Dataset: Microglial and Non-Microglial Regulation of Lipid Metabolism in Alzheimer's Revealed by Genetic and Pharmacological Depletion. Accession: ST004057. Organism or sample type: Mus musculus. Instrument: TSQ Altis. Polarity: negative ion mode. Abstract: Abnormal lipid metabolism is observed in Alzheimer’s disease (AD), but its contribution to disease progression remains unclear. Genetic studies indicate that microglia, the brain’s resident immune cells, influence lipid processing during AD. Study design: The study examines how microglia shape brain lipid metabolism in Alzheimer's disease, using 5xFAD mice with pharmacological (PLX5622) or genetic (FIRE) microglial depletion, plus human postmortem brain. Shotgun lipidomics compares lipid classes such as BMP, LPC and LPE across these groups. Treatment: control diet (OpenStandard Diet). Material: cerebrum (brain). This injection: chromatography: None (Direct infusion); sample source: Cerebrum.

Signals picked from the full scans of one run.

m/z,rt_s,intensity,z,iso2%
623.1,51,7.1e4,-,-
709.4,51,6.8e4,-,-
668.9,51,5.7e4,-,-
716.9,51,5.5e4,-,-
651.6,51,5.4e4,-,-
649.6,51,5.4e4,-,-
874.3,51,5.2e4,-,-
785.1,51,5.1e4,-,-
727.2,51,4.5e4,-,-
946.9,51,4.0e4,-,-
994.5,51,3.8e4,-,-
957.1,51,3.6e4,-,-
937.1,51,3.3e4,-,-
963.2,51,3.2e4,-,-
977.0,51,3.2e4,-,-
909.8,51,3.1e4,-,-
997.2,51,3.0e4,-,-
881.9,51,2.8e4,-,-
733.1,52,7.4e4,-,-
927.7,52,7.2e4,-,-
965.9,52,6.3e4,-,-
853.9,52,5.5e4,-,-
701.7,52,5.5e4,-,-
998.2,52,5.4e4,-,-
824.5,52,5.2e4,-,-
653.3,52,5.1e4,-,-
691.5,52,5.1e4,-,-
809.8,52,5.0e4,-,-
719.8,52,4.6e4,-,-
980.0,52,3.9e4,-,-
804.9,52,3.4e4,-,-
981.5,52,3.3e4,-,-
690.7,52,3.1e4,-,-
639.3,53,5.6e4,-,-
619.5,53,4.2e4,-,-
873.4,53,2.9e4,-,-
752.4,54,5.3e4,-,-
867.6,54,4.6e4,-,-
900.1,54,4.2e4,-,-
856.9,54,3.7e4,-,-
858.4,54,3.5e4,-,-
673.0,55,6.8e4,-,-
641.0,55,6.1e4,-,-
636.3,55,4.8e4,-,-
941.2,55,3.9e4,-,-
684.9,55,4.2e4,-,-
849.3,55,4.1e4,-,-
717.9,55,3.9e4,-,-
782.1,55,3.9e4,-,-
903.0,55,3.0e4,-,-
803.9,56,6.4e4,-,-
644.4,56,6.0e4,-,-
965.0,56,3.9e4,-,-
760.0,57,3.8e4,-,-
891.0,59,4.0e4,-,-
